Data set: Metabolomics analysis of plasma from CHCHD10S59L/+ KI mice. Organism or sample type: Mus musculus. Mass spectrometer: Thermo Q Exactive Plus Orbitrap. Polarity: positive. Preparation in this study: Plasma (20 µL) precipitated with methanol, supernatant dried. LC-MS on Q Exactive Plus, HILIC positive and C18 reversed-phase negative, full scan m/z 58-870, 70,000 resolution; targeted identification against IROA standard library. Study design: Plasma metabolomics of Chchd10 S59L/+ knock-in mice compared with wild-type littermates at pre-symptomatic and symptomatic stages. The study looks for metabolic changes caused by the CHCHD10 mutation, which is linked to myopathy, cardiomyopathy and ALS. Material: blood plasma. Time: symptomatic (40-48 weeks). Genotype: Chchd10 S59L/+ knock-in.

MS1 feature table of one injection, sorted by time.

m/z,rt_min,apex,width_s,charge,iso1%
413.803,7.36,4.3e5,4,2,43
61.041,7.36,4.2e5,6,-,-
392.797,7.36,1.6e6,6,2,49
120.102,7.36,4.3e5,9,-,-
98.985,7.37,3.5e5,1,-,-
122.097,7.38,1.2e6,3,-,-
802.525,7.38,9.1e5,5,1,47
813.520,7.38,5.8e5,5,-,-
805.545,7.38,4.5e5,7,1,77
514.305,7.38,3.1e5,3,1,40
476.349,7.38,4.2e5,3,1,28
706.540,7.39,1.6e6,3,1,41
324.229,7.39,7.2e5,6,-,-
114.092,7.39,5.2e5,14,-,-
74.061,7.39,4.3e5,4,-,-
794.534,7.40,1.3e6,3,1,45
88.076,7.40,1.2e6,1,-,-
120.102,7.40,8.0e5,2,-,-
84.912,7.40,6.5e5,2,-,-
386.779,7.40,1.4e6,4,2,46
832.572,7.40,9.1e5,20,-,-
74.097,7.41,5.3e5,1,-,-
770.536,7.41,1.5e6,4,1,42
830.557,7.42,2.2e6,11,1,44
188.069,7.42,5.0e5,5,-,-
172.095,7.43,1.0e6,6,-,-
70.066,7.43,3.0e5,4,-,-
567.238,7.44,8.5e5,7,-,-
86.909,7.44,5.0e5,4,-,-
84.912,7.45,1.3e6,5,-,-
114.092,7.45,4.7e5,9,-,-
388.297,7.45,2.9e5,3,1,28
810.531,7.46,8.0e5,3,1,47
833.576,7.46,3.7e5,20,-,-
758.535,7.46,5.5e5,4,1,44
115.087,7.46,3.1e5,5,-,-
812.517,7.47,1.3e6,12,-,-
756.556,7.47,1.2e6,5,1,55
752.489,7.47,2.9e5,3,1,50
379.283,7.47,1.6e6,6,2,24
74.061,7.48,3.5e5,3,-,-
746.535,7.49,4.1e5,5,1,56
824.484,7.49,3.3e5,4,1,54
246.171,7.49,1.5e6,5,1,14
856.546,7.51,6.7e5,6,1,52
86.061,7.51,5.0e5,1,-,-
164.128,7.51,4.3e5,5,1,8
804.541,7.51,1.9e6,11,1,47
777.586,7.51,8.0e5,7,1,28
840.578,7.51,5.7e5,7,-,-
535.329,7.51,5.1e5,3,1,33
418.313,7.51,3.9e5,6,1,21
86.061,7.53,5.5e5,3,-,-
321.218,7.54,1.0e6,6,1,21
273.218,7.55,6.8e5,6,1,17
359.174,7.56,4.0e5,5,-,-
806.555,7.56,7.6e5,14,-,-
804.578,7.56,6.3e5,6,1,42
61.041,7.56,4.3e5,10,-,-
482.325,7.56,2.9e5,3,1,25
583.354,7.57,3.1e5,4,1,46
826.528,7.57,5.5e5,6,1,50
621.310,7.57,3.5e5,3,1,28
842.525,7.59,3.6e5,7,-,-
650.478,7.59,5.0e5,3,1,39
60.045,7.59,3.2e5,46,-,-
86.097,7.61,5.4e5,2,-,-
720.484,7.61,4.8e5,8,1,43
404.298,7.62,7.0e5,6,2,41
86.097,7.62,7.1e5,1,-,-
386.779,7.62,5.6e5,7,2,53
807.560,7.62,3.1e5,15,-,-
812.546,7.63,1.6e6,9,1,48
154.098,7.63,9.7e5,4,1,8
201.124,7.63,3.0e5,4,-,-
496.318,7.64,7.1e5,3,1,33
534.274,7.64,4.7e5,3,1,37
518.300,7.64,4.0e5,3,1,32
802.526,7.64,1.0e6,9,1,40
856.575,7.64,5.1e5,5,1,44
86.061,7.66,5.6e5,5,-,-
503.397,7.69,3.2e5,4,1,33
746.499,7.70,7.7e5,4,1,43
706.468,7.70,4.8e5,5,1,38
131.082,7.71,2.0e6,8,1,6
714.473,7.73,7.3e5,3,1,42
732.484,7.74,1.3e6,4,1,46
84.082,7.74,3.2e5,8,-,-
622.446,7.74,1.0e6,3,1,33
692.452,7.74,9.8e5,4,1,37
834.589,7.75,6.7e5,4,1,50
484.316,7.77,1.0e6,4,1,27
500.290,7.77,7.4e5,4,1,31
716.488,7.77,7.2e5,4,1,39
462.334,7.77,1.7e6,4,1,28
828.543,7.78,1.4e6,6,1,51
730.468,7.79,4.8e5,6,-,-
708.484,7.79,1.1e6,3,1,42
704.488,7.82,1.3e6,4,1,44
728.488,7.82,4.2e5,3,1,41
844.539,7.83,3.3e5,16,-,-
567.239,7.84,1.7e6,6,1,32
374.281,7.84,1.3e6,4,1,26
718.468,7.85,1.9e6,4,1,40
702.473,7.85,4.8e5,9,1,45
240.102,7.85,9.5e5,4,-,-
678.437,7.85,7.9e5,5,1,36
150.078,7.85,3.4e5,4,-,-
83.061,7.86,1.3e6,46,-,-
686.442,7.89,1.1e6,3,1,42
86.061,7.89,6.1e5,13,-,-
744.483,7.89,3.7e5,5,1,40
123.056,7.89,3.0e5,5,-,-
742.408,7.89,2.9e5,4,1,32
806.557,7.91,1.6e6,3,1,46
689.461,7.93,5.4e5,5,-,-
112.076,7.93,5.3e5,32,-,-
688.457,7.95,1.3e6,5,-,-
448.318,7.95,4.9e5,4,1,29
706.465,7.95,4.4e5,8,1,45
716.428,7.95,1.3e6,3,1,43
700.456,7.96,1.3e6,5,1,42
702.435,7.97,2.9e5,6,-,-
846.553,7.99,3.7e5,10,-,-
702.472,7.99,5.5e5,4,1,37
698.440,8.00,3.4e5,6,1,43
720.483,8.00,3.3e5,7,1,41
194.139,8.01,1.4e6,4,1,9
714.412,8.01,4.3e5,5,1,39
675.445,8.01,3.2e5,4,-,-
74.097,8.02,1.1e6,42,1,6
86.061,8.02,1.2e6,9,-,-
690.436,8.02,3.2e5,4,1,40
104.136,8.03,5.5e5,1,-,-
88.076,8.04,1.5e6,41,-,-
788.547,8.04,5.1e5,4,1,37
704.486,8.05,2.9e5,4,-,-
104.136,8.05,1.3e6,1,-,-
106.087,8.06,1.7e6,124,-,-
664.420,8.06,1.4e6,6,1,45
313.213,8.06,4.0e5,3,1,23
744.447,8.06,3.5e5,5,-,-
106.114,8.07,8.1e5,5,-,-
59.074,8.07,4.3e5,2,-,-
716.452,8.07,9.4e5,8,-,-
58.066,8.08,1.7e6,2,-,-
61.041,8.08,4.8e5,31,-,-
114.092,8.08,5.0e5,40,-,-
59.074,8.08,3.8e5,1,-,-
734.499,8.09,1.0e6,4,1,52
678.435,8.10,3.0e5,5,-,-
105.114,8.10,1.3e6,5,-,-
104.136,8.12,6.7e5,2,-,-
717.455,8.12,4.6e5,7,-,-
73.029,8.12,2.9e5,131,-,-
519.392,8.13,1.5e6,4,1,35
718.468,8.13,9.2e5,5,1,44
72.082,8.13,8.8e5,2,-,-
732.423,8.13,4.1e5,2,1,33
686.441,8.13,5.9e5,6,-,-
126.092,8.14,4.6e5,5,-,-
271.202,8.14,4.4e5,3,-,-
674.442,8.14,1.8e6,5,1,42
143.118,8.14,4.2e5,4,-,-
639.260,8.14,3.0e5,5,-,-
732.483,8.15,4.5e5,5,1,43
700.397,8.15,4.4e5,4,1,38
758.463,8.15,3.1e5,4,1,40
307.202,8.15,9.2e5,4,1,22
702.412,8.15,5.3e5,4,1,42
706.503,8.15,2.9e5,3,-,-
184.074,8.16,8.4e5,5,-,-
86.061,8.16,7.1e5,3,-,-
61.041,8.16,4.4e5,21,-,-
706.468,8.16,3.7e5,3,1,41
692.452,8.19,1.8e6,5,1,36
154.098,8.21,4.0e5,5,-,-
678.473,8.21,5.4e5,4,1,45
186.088,8.22,1.5e6,4,1,9
589.434,8.22,2.9e5,4,1,39
525.192,8.22,5.8e5,8,-,-
702.437,8.22,4.1e5,6,1,46
649.429,8.22,2.9e5,7,-,-
489.381,8.23,1.4e6,4,1,31
104.071,8.23,5.9e5,6,-,-
86.061,8.23,5.8e5,8,-,-
648.426,8.24,9.0e5,6,-,-
720.483,8.24,2.9e5,4,1,43
594.415,8.25,5.5e5,4,1,36
680.452,8.25,1.4e6,4,1,40
746.463,8.26,7.5e5,7,1,45
676.457,8.26,5.5e5,4,1,41
688.457,8.27,1.5e6,4,1,46
83.061,8.27,1.1e6,20,-,-
448.318,8.27,1.3e6,4,1,28
676.421,8.27,7.9e5,9,1,38
224.113,8.28,3.2e5,7,-,-
280.140,8.30,3.4e5,23,-,-
660.426,8.30,1.1e6,4,1,37
650.405,8.30,6.0e5,4,1,34
262.129,8.30,3.3e5,26,-,-
112.076,8.32,5.4e5,25,-,-
744.448,8.32,4.2e5,6,1,35
704.392,8.33,7.2e5,3,1,43
690.437,8.33,1.5e6,9,1,40
688.420,8.33,1.2e6,4,1,35
686.442,8.34,4.4e5,5,1,40
184.074,8.35,8.9e5,7,-,-
187.108,8.35,4.0e5,4,-,-
678.436,8.36,7.8e5,4,1,39
678.473,8.36,4.2e5,4,1,37
730.432,8.36,2.9e5,11,-,-
74.097,8.37,2.1e6,11,1,5
704.452,8.37,1.3e6,6,1,40
684.412,8.37,4.7e5,4,1,54
760.479,8.37,3.4e5,6,1,41
799.672,8.37,7.3e5,6,1,50
674.382,8.37,1.0e6,4,1,33
658.408,8.37,9.9e5,4,1,34
650.441,8.39,1.5e6,5,1,38
809.656,8.39,3.8e5,4,1,66
785.656,8.41,1.2e6,5,1,52
674.442,8.41,7.9e5,4,1,41
787.667,8.43,3.0e5,4,-,-
114.092,8.43,5.2e5,70,-,-
674.405,8.44,7.8e5,6,1,38
827.667,8.46,4.1e5,5,1,51
702.437,8.47,5.6e5,6,1,37
783.641,8.47,5.1e5,4,1,49
718.432,8.48,1.4e6,6,1,39
566.383,8.48,1.0e6,3,1,29
692.452,8.48,6.3e5,4,1,35
434.303,8.48,5.2e5,4,-,-
58.066,8.48,3.0e5,1,-,-
124.087,8.49,3.1e5,85,-,-
648.389,8.49,1.4e6,9,-,-
662.405,8.49,1.7e6,5,1,31
132.102,8.49,1.5e6,82,1,7
672.426,8.49,3.8e5,4,1,42
86.061,8.50,5.6e5,25,-,-
101.060,8.50,5.5e5,4,-,-
58.066,8.50,5.0e5,4,-,-
622.373,8.50,3.8e5,6,-,-
161.131,8.51,5.6e5,5,-,-
113.964,8.51,3.4e5,38,-,-
74.061,8.52,2.0e6,6,1,4
708.483,8.52,3.3e5,8,-,-
102.056,8.52,1.5e6,6,1,5
580.399,8.54,4.1e5,3,-,-
757.625,8.54,5.5e5,4,1,53
704.416,8.55,1.1e6,9,1,37
83.061,8.55,9.1e5,2,-,-
645.401,8.56,6.9e5,4,-,-
312.213,8.56,3.1e5,2,2,43
649.393,8.57,4.3e5,9,-,-
705.593,8.57,3.6e5,4,1,46
732.447,8.59,6.2e5,9,-,-
83.061,8.59,1.1e6,23,-,-
808.573,8.59,5.3e5,11,1,47
522.357,8.59,3.4e5,7,1,31
550.352,8.59,3.1e5,4,1,33
144.102,8.59,3.0e5,5,-,-
639.413,8.61,9.5e5,4,1,40
638.405,8.61,8.8e5,3,-,-
325.249,8.61,3.4e5,1,-,-
660.389,8.65,6.0e5,5,1,46
634.410,8.65,2.1e6,5,1,39
305.162,8.65,5.7e5,3,1,17
296.259,8.65,2.9e5,1,-,-
611.416,8.67,4.1e5,5,-,-
731.608,8.67,1.3e6,4,1,47
718.432,8.67,5.6e5,9,1,43
624.389,8.68,4.8e5,4,1,36
729.593,8.69,1.4e6,3,1,51
84.082,8.70,7.1e5,4,1,6
358.209,8.71,3.8e5,4,1,17
548.336,8.71,3.6e5,3,-,-
621.397,8.72,1.2e6,5,-,-
650.441,8.72,1.1e6,5,1,34
632.394,8.73,7.2e5,6,1,37
634.373,8.75,1.4e6,5,1,35
552.367,8.75,1.4e6,4,1,30
524.336,8.75,9.2e5,4,1,27
722.463,8.77,5.0e5,4,1,44
725.559,8.78,1.0e6,4,-,-
184.074,8.79,1.6e6,5,1,6
98.985,8.79,4.4e5,4,-,-
741.533,8.80,1.1e6,4,1,42
648.422,8.80,5.8e5,10,1,42
726.562,8.80,4.4e5,4,-,-
622.374,8.80,3.2e5,2,1,38
676.361,8.81,3.9e5,3,1,39
118.062,8.81,3.0e5,1,-,-
494.325,8.81,1.0e6,6,1,27
125.000,8.81,4.4e5,5,-,-
610.374,8.81,4.2e5,4,1,31
90.056,8.81,3.9e5,1,-,-
511.176,8.81,4.1e5,7,1,33
808.573,8.81,4.0e5,5,-,-
550.351,8.82,3.1e5,4,-,-
666.472,8.83,1.5e6,4,1,37
118.062,8.84,9.4e5,4,-,-
660.365,8.85,9.6e5,4,1,36
644.392,8.85,8.1e5,4,1,41
720.446,8.86,4.8e5,9,-,-
644.334,8.87,4.2e5,5,1,37
628.360,8.87,3.8e5,4,1,36
624.389,8.90,6.3e5,3,1,28
650.440,8.90,5.6e5,4,1,34
86.061,8.90,5.4e5,12,-,-
204.098,8.90,7.2e5,4,1,11
61.041,8.91,4.9e5,40,-,-
118.075,8.91,3.6e5,4,-,-
675.546,8.92,9.7e5,4,1,45
680.415,8.92,4.9e5,4,1,40
664.456,8.92,4.0e5,5,1,41
658.410,8.92,4.0e5,4,1,46
622.373,8.93,5.7e5,3,1,29
117.068,8.93,3.6e5,4,-,-
638.276,8.94,8.5e5,6,-,-
356.111,8.95,3.8e5,6,1,21
282.280,8.95,4.5e5,1,-,-
296.259,8.95,3.7e5,2,-,-
639.280,8.96,3.5e5,5,-,-
666.435,8.96,3.4e5,15,-,-
524.336,8.97,1.2e6,3,1,29
186.113,8.97,1.0e6,4,1,12
302.208,8.97,5.5e5,3,1,15
475.140,8.99,9.8e5,4,1,23
607.391,8.99,3.7e5,3,-,-
106.050,8.99,2.1e6,4,1,4
60.045,8.99,6.5e5,6,-,-
609.399,9.00,2.0e6,5,1,23
416.112,9.00,6.6e5,4,1,19
648.330,9.00,3.1e5,3,1,27
88.040,9.00,3.7e5,4,-,-
666.400,9.01,4.5e5,8,1,32
693.419,9.01,4.2e5,7,-,-
692.416,9.03,1.2e6,5,-,-
606.415,9.03,5.9e5,5,1,34
706.431,9.03,5.5e5,20,1,45
261.145,9.03,4.3e5,4,1,16
173.093,9.03,3.6e5,4,-,-
762.458,9.03,2.9e5,10,-,-
339.167,9.04,4.9e5,4,1,20
155.082,9.04,4.6e5,4,1,11
344.219,9.04,8.1e5,3,1,18
664.420,9.04,7.0e5,5,-,-
803.558,9.04,5.4e5,4,1,41
648.389,9.04,4.1e5,5,1,34
618.379,9.05,3.8e5,5,-,-
504.835,9.05,3.3e5,38,-,-
626.396,9.05,3.3e5,4,-,-
632.335,9.06,3.2e5,4,-,-
276.181,9.06,3.6e5,3,1,17
497.160,9.07,5.7e5,4,1,25
86.061,9.07,5.3e5,6,-,-
748.443,9.07,3.4e5,14,1,38
157.098,9.08,9.8e5,4,-,-
216.073,9.08,3.7e5,3,-,-
606.378,9.10,1.2e6,6,1,33
652.457,9.10,3.4e5,4,-,-
132.066,9.11,2.2e6,4,1,6
622.410,9.12,7.0e5,4,1,31
86.061,9.12,6.9e5,27,-,-
622.373,9.13,1.8e6,4,1,30
608.467,9.13,1.5e6,3,1,40
166.087,9.13,6.9e5,6,1,12
190.083,9.14,5.1e5,3,-,-
552.404,9.16,6.6e5,3,1,30
592.363,9.16,3.9e5,5,-,-
634.374,9.17,3.7e5,4,1,38
580.398,9.17,5.7e5,5,1,35
636.425,9.17,3.6e5,4,1,36
703.541,9.18,5.8e5,3,1,41
678.400,9.21,3.1e5,17,-,-
290.161,9.22,5.3e5,3,1,17
413.139,9.22,5.0e5,4,1,21
594.451,9.22,3.2e5,3,1,30
148.133,9.22,5.5e5,5,1,11
606.451,9.23,9.0e5,3,1,33
497.160,9.24,7.9e5,6,1,23
694.431,9.24,5.9e5,5,1,40
680.416,9.24,4.4e5,5,1,37
511.176,9.24,1.5e6,11,1,28
550.388,9.24,1.2e6,3,1,34
636.389,9.25,8.7e5,6,1,37
508.378,9.25,4.8e5,3,1,29
538.388,9.26,8.9e5,3,1,28
527.813,9.26,5.5e5,5,-,-
144.102,9.27,7.8e5,4,-,-
528.315,9.27,3.0e5,6,2,48
580.435,9.29,1.5e6,3,-,-
83.061,9.29,1.2e6,24,-,-
130.050,9.30,8.4e5,4,1,6
581.439,9.30,4.8e5,3,1,25
748.478,9.30,5.9e5,3,1,45
84.045,9.30,4.9e5,4,-,-
102.056,9.30,4.3e5,5,-,-
344.230,9.31,1.4e6,3,1,16
